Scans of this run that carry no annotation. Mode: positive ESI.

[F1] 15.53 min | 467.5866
# m/z (Th)|rel. int.
393.303|100
394.321|32
450.384|17
283.191|6
335.310|5
395.296|4
448.358|3
326.290|3
336.202|3
451.372|3
312.381|3
257.239|3
439.509|3
449.313|3
426.172|3
407.377|3
189.227|2
405.221|2
349.240|2
342.312|2
265.226|2
397.303|2

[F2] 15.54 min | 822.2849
# m/z (Th)|rel. int.
409.199|100
814.437|96
679.410|82
621.289|75
737.480|70
467.234|70
813.472|69
583.442|63
640.339|61
380.241|60
793.370|59
554.360|55
735.504|54
604.241|53
814.782|50
580.978|49
563.412|49
505.214|48
815.391|48
820.293|46
818.599|44
603.286|44

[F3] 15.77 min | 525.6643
# m/z (Th)|rel. int.
451.365|100
393.313|31
452.348|26
409.353|8
394.298|5
410.360|4
453.296|3
411.410|1
414.178|1

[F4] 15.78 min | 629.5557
# m/z (Th)|rel. int.
573.342|100
574.339|39
317.132|30
516.211|14
488.354|7
487.345|6
517.140|5
518.237|4
569.437|4
373.161|4
575.266|4
261.052|4
622.648|3
489.130|3
404.178|3
445.522|3
318.093|3
612.480|3
619.867|3
469.272|3
459.246|3
613.241|3

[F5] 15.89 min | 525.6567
# m/z (Th)|rel. int.
451.367|100
452.351|34
393.326|19
409.272|8
394.344|6
270.272|5
327.222|4
509.373|4
453.445|4
283.255|3
484.333|3
507.346|3
483.343|2
255.283|2
508.533|2
299.111|2
282.867|1
427.221|1
324.210|1
284.137|1
391.150|1
324.835|1

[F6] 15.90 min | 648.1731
# m/z (Th)|rel. int.
640.831|100
435.303|34
612.320|32
389.264|30
402.714|28
493.298|27
603.297|27
409.723|26
313.294|25
601.216|25
447.152|24
646.650|24
495.374|23
575.334|23
589.311|22
467.351|21
559.489|21
380.242|20
409.165|20
308.178|20
640.393|19
304.009|19

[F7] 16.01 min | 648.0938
# m/z (Th)|rel. int.
438.283|100
640.541|65
590.835|57
466.710|52
637.053|48
391.257|48
359.084|48
430.929|47
427.122|44
576.452|44
431.270|43
621.350|43
603.361|43
646.478|42
628.962|34
523.292|34
272.751|32
630.497|32
525.526|32
524.397|31
466.116|31

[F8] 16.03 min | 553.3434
# m/z (Th)|rel. int.
397.243|100
551.412|62
229.079|38
398.248|28
413.266|15
313.171|14
230.046|8
536.386|8
399.248|7
511.202|6
414.160|6
537.503|6
551.636|5
347.271|5
486.435|5
525.155|4
312.214|3
339.161|3
393.256|3
307.282|3
434.148|3
355.385|3

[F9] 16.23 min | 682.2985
# m/z (Th)|rel. int.
401.145|100
674.455|66
665.485|63
513.147|61
664.084|58
437.231|57
680.495|51
431.366|50
467.255|49
525.473|48
636.335|48
599.365|47
313.193|45
394.742|45
377.209|43
624.960|41
506.616|41
652.459|41
480.242|41
546.740|40
302.037|40
371.234|39

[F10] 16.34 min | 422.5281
# m/z (Th)|rel. int.
336.208|100
134.122|75
337.249|61
338.261|18
296.231|17
148.120|14
351.291|8
322.210|8
274.265|7
268.253|7
350.243|7
162.146|7
186.206|6
260.163|6
135.134|6
194.055|5
352.208|5
297.225|4
176.207|4
252.105|4
308.121|3
310.215|3

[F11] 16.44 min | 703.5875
# m/z (Th)|rel. int.
701.422|100
701.750|94
569.326|82
419.159|67
702.072|45
570.294|26
410.241|12
693.478|12
263.118|11
686.054|11
262.804|10
679.461|9
420.217|9
553.255|8
679.022|8
451.268|8
511.359|8
699.368|7
496.303|7
435.305|7
491.458|7
684.911|7

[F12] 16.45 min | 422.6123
# m/z (Th)|rel. int.
336.241|100
134.100|59
337.239|48
296.215|16
322.233|15
338.250|12
148.098|12
350.257|9
351.227|8
135.114|7
308.247|3
297.227|3
194.134|2
365.334|2
352.237|2
323.232|2
210.166|2
149.058|2
364.213|2
252.184|1
265.137|1
120.091|1

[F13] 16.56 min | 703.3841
# m/z (Th)|rel. int.
701.494|100
701.743|48
695.728|9
696.323|8
699.661|4
701.096|4
700.748|4
419.217|2
547.220|2
703.378|2
694.143|2
345.252|2
435.256|2
695.372|2
546.620|1
487.344|1
641.479|1
233.069|1
569.360|1
663.417|1
541.299|1
677.293|1

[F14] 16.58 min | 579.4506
# m/z (Th)|rel. int.
577.425|100
327.153|14
375.165|8
319.167|6
331.169|5
535.516|5
562.296|5
479.297|4
239.206|4
550.384|4
352.935|4
368.710|4
280.084|3
265.096|3
560.343|3
324.325|3
569.353|3
547.272|3
421.493|3
499.024|3
323.133|3
247.168|3

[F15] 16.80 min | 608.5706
# m/z (Th)|rel. int.
606.469|100
605.374|75
603.337|39
573.897|17
353.048|15
452.148|14
341.178|14
401.272|14
606.184|13
496.210|13
604.291|13
522.468|12
510.554|12
354.969|12
227.187|12
319.251|12
421.171|11
399.272|11
361.293|11
378.196|11
533.247|9
423.084|9

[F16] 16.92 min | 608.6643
# m/z (Th)|rel. int.
551.318|100
547.470|100
354.979|80
519.445|61
509.492|46
597.931|39
299.093|37
603.459|35
451.053|27
359.084|27
519.147|24
265.084|24
517.192|21
443.491|20
493.428|20
467.086|19
548.366|15
569.521|15
439.178|13
595.178|13
463.428|12
353.151|11

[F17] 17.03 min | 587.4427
# m/z (Th)|rel. int.
530.323|100
474.316|51
531.297|30
475.282|24
335.134|16
571.390|6
532.356|5
476.243|4
393.192|3
388.332|3
543.449|3
568.382|3
342.203|3
467.263|2
348.834|2
544.356|2
543.159|2
413.178|2
552.053|2
548.774|2
330.982|2
445.085|2

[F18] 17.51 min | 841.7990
# m/z (Th)|rel. int.
612.803|100
737.501|99
554.449|94
827.764|87
818.069|86
516.337|80
795.449|78
829.354|74
751.304|73
688.232|72
814.186|71
728.399|66
574.288|65
553.193|63
445.162|62
777.449|61
363.992|61
785.842|60
438.324|60
505.207|60
838.808|59
619.359|59

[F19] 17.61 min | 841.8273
# m/z (Th)|rel. int.
834.533|100
834.181|100
833.564|95
467.287|94
839.646|93
832.846|79
827.765|75
838.850|71
835.030|67
833.825|66
838.514|58
837.579|57
818.087|57
438.733|54
795.414|52
583.283|51
532.227|51
756.555|51
824.180|48
836.022|47
825.307|46
722.053|45

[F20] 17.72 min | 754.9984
# m/z (Th)|rel. int.
711.311|100
712.273|47
713.288|13
740.903|11
749.943|9
753.328|9
741.136|9
752.521|8
742.363|7
395.240|7
710.425|6
739.400|6
751.474|6
603.535|6
747.362|6
741.419|5
654.193|5
749.273|5
467.253|4
707.441|4
601.474|4
540.303|4

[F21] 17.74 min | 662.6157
# m/z (Th)|rel. int.
607.280|100
551.256|69
495.227|22
648.782|18
649.275|16
649.845|15
648.559|12
608.271|11
645.455|9
552.194|7
429.307|6
453.537|6
660.400|5
496.353|5
647.183|5
461.396|5
481.307|5
646.257|5
647.492|5
644.015|5
638.267|4
513.224|4

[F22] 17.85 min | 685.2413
# m/z (Th)|rel. int.
666.608|100
668.598|68
429.006|38
667.559|28
683.473|28
430.055|20
672.750|15
667.714|14
430.914|13
662.867|12
355.003|12
673.582|11
648.588|10
671.630|10
675.019|10
664.755|9
674.449|9
645.118|8
657.063|8
587.396|8
665.295|8
347.164|8

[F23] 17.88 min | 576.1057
# m/z (Th)|rel. int.
340.186|100
453.254|67
263.264|57
326.198|56
559.581|49
568.616|47
247.211|47
557.442|38
555.398|36
557.120|34
251.129|33
554.687|33
313.162|33
478.061|32
558.169|32
393.153|32
462.294|32
553.791|30
461.342|30
259.182|30
464.023|29
554.306|28

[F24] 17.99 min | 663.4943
# m/z (Th)|rel. int.
607.313|100
551.253|61
608.282|45
552.242|20
495.284|17
496.245|5
619.147|3
646.525|3
609.249|2
606.661|2
644.189|2
645.653|2
551.783|2
647.501|2
640.860|2
553.377|2
607.839|2
640.489|1
640.298|1
645.194|1
552.714|1
523.428|1

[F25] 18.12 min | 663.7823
# m/z (Th)|rel. int.
607.296|100
551.272|49
608.295|31
552.259|24
495.279|13
647.320|9
553.200|7
609.220|6
496.248|5
648.292|5
618.260|3
645.109|2
622.685|2
623.183|2
639.127|2
643.635|2
604.578|2
623.788|2
622.438|2
549.242|1
506.086|1
548.681|1

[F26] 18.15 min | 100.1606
# m/z (Th)|rel. int.
100.059|100

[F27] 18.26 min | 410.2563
# m/z (Th)|rel. int.
283.152|100
190.073|76
162.111|34
289.077|26
382.955|17
284.150|16
385.925|8
134.126|8
191.042|8
384.056|8
383.686|7
290.057|5
369.082|5
318.738|4
393.080|4
231.088|4
391.364|4
400.487|3
287.082|3
384.886|3
177.131|3
387.136|3

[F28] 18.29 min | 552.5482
# m/z (Th)|rel. int.
361.915|100
362.872|14
523.692|14
495.818|12
493.839|12
491.045|11
455.306|11
523.051|11
473.309|11
359.890|10
492.376|9
495.003|9
491.402|9
523.345|9
491.828|8
471.653|7
521.761|7
493.298|6
492.118|6
477.187|6
452.972|6
522.575|5

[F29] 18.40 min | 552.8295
# m/z (Th)|rel. int.
361.903|100
523.445|18
492.374|16
359.896|14
492.861|13
362.880|12
523.889|12
494.232|11
490.544|9
522.900|9
490.873|9
491.463|8
493.539|8
474.194|8
491.174|8
491.787|7
494.802|7
490.056|7
473.229|6
455.249|6
495.440|6
472.061|5

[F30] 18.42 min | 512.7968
# m/z (Th)|rel. int.
494.661|100
455.227|100
385.021|99
495.143|98
505.273|96
493.118|96
490.401|85
503.940|77
471.656|75
491.313|72
488.107|71
504.408|71
492.366|64
486.359|63
490.765|58
484.701|55
486.033|53
495.938|53
503.652|52
489.671|50
510.136|50
493.723|48

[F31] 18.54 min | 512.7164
# m/z (Th)|rel. int.
492.584|100
491.884|94
384.998|75
437.217|66
494.539|65
493.006|64
495.940|59
492.296|54
485.585|49
491.426|48
505.887|48
455.166|47
476.228|47
487.016|45
505.447|42
503.952|42
504.786|40
484.652|40
435.247|39
452.003|39
477.464|39
471.896|38

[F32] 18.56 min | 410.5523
# m/z (Th)|rel. int.
283.167|100
190.043|67
382.960|33
162.091|29
289.067|28
284.114|16
383.689|16
384.793|11
388.169|10
134.083|8
387.431|8
384.069|8
386.879|8
191.068|6
318.690|5
336.173|5
387.104|5
310.054|4
387.703|4
388.868|4
285.217|4
163.124|4

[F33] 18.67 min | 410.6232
# m/z (Th)|rel. int.
283.158|100
190.055|57
382.981|43
162.067|34
289.078|27
284.128|22
383.930|15
383.433|11
387.742|9
391.231|9
318.723|9
134.161|8
336.089|7
191.057|7
386.762|6
384.877|6
290.189|6
388.156|6
388.884|5
366.070|5
385.663|5
387.062|5

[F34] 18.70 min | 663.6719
# m/z (Th)|rel. int.
607.305|100
551.263|71
608.305|45
552.254|25
647.342|25
495.248|12
648.331|9
609.287|7
496.277|7
553.195|4
640.874|3
604.463|3
617.632|3
608.732|2
618.645|2
649.315|2
616.461|2
563.668|2
651.988|2
617.074|2
637.800|2
646.026|2

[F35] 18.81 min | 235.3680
# m/z (Th)|rel. int.
207.037|100
189.024|60
217.035|54
189.973|50
191.044|41
218.929|33
193.899|25
217.995|23
219.989|23
176.008|21
144.976|21
229.786|20
208.006|19
164.971|18
187.941|15
175.039|15
157.965|15
204.959|13
199.092|12
193.051|12
135.974|12
159.085|11

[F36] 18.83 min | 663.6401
# m/z (Th)|rel. int.
607.294|100
551.250|60
608.290|37
552.301|25
495.237|13
647.359|12
496.253|6
648.279|5
618.608|5
617.539|4
553.268|4
609.238|3
640.253|3
569.922|3
618.136|2
550.707|2
616.823|2
616.453|2
634.177|2
621.787|2
549.231|2
660.059|2

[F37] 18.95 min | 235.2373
# m/z (Th)|rel. int.
207.000|100
217.037|93
191.084|69
193.048|67
189.963|56
217.904|55
220.032|52
189.100|46
176.948|35
216.084|33
193.952|32
190.804|29
192.096|22
187.988|19
208.076|17
141.027|16
163.172|14
135.957|14
158.886|13
164.827|13
203.935|13
220.138|12

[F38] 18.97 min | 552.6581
# m/z (Th)|rel. int.
361.887|100
552.661|30
492.238|26
491.020|17
495.344|14
488.186|13
473.933|13
534.084|13
473.022|13
506.913|13
522.636|11
362.836|11
523.621|9
491.534|9
453.167|9
492.899|9
471.140|9
523.163|9
494.161|8
536.071|8
492.504|8
471.756|8

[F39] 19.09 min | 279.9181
# m/z (Th)|rel. int.
180.029|100
181.991|19
153.053|15
181.089|14
262.073|10
252.095|7
150.039|7
230.003|6
120.114|6
147.986|6
149.081|5
263.206|3
171.053|3
162.053|3
261.056|3
248.053|3
220.132|3
136.082|3
193.001|2
227.084|2
165.022|2
200.897|2

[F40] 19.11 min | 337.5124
# m/z (Th)|rel. int.
267.063|100
205.089|96
189.014|86
143.049|29
249.080|28
268.030|21
206.088|18
231.086|17
190.093|14
115.065|10
321.231|7
303.279|7
203.016|7
221.025|7
319.797|6
265.225|5
266.703|5
221.935|4
145.108|4
311.712|4
149.116|3
307.084|3

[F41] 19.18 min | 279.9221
# m/z (Th)|rel. int.
180.051|100
182.048|15
153.102|11
263.169|7
245.254|7
181.049|5
261.121|5
176.107|4
109.092|3
107.147|2
247.984|2
119.980|2
187.022|2
243.195|2
186.022|2
204.839|2
147.997|2
154.153|2
131.022|2
218.930|2
277.147|2
195.097|2

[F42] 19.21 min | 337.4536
# m/z (Th)|rel. int.
267.019|100
205.053|94
189.047|89
249.070|36
231.049|36
142.976|26
206.047|19
220.987|14
203.164|9
268.002|9
231.999|7
321.206|7
190.028|6
318.765|6
115.102|5
193.011|4
263.866|4
202.902|4
213.178|4
293.757|4
143.990|3
249.881|3

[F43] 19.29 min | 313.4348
# m/z (Th)|rel. int.
123.123|100
257.218|81
188.053|65
239.232|41
151.187|35
237.272|29
291.837|26
294.928|25
284.209|23
282.709|23
110.147|23
133.091|19
125.147|19
258.116|18
211.084|17
130.960|17
217.023|16
284.928|16
256.021|14
292.710|13
195.115|13
252.053|13

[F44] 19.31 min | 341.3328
# m/z (Th)|rel. int.
123.029|100
285.242|70
294.928|48
312.867|47
150.991|39
318.272|38
311.365|36
324.022|35
111.084|34
284.835|31
304.209|30
312.241|30
336.991|29
106.928|27
109.073|27
138.994|27
322.318|25
245.116|24
297.772|23
338.773|23
267.210|22
137.147|21

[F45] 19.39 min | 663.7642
# m/z (Th)|rel. int.
607.266|100
551.274|49
608.302|34
495.314|13
552.151|12
553.492|4
552.434|4
553.143|3
496.191|3
607.840|3
573.224|2
648.683|2
609.176|2
661.016|2
648.375|2
587.397|2
615.896|2
618.650|2
609.320|2
552.724|1
647.275|1
586.491|1

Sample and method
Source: Fungi
Acquired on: amaZon X
Preparation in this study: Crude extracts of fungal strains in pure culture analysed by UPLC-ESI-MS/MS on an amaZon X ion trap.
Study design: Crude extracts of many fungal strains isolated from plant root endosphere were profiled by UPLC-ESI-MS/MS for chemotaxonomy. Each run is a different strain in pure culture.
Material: crude extract of pure fungal culture
Setting: root endosphere isolate
Method: UPLC-ESI-MS/MS, amaZon X
Title: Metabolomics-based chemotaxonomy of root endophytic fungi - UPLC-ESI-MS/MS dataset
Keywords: Endophytes, Fungi
Repository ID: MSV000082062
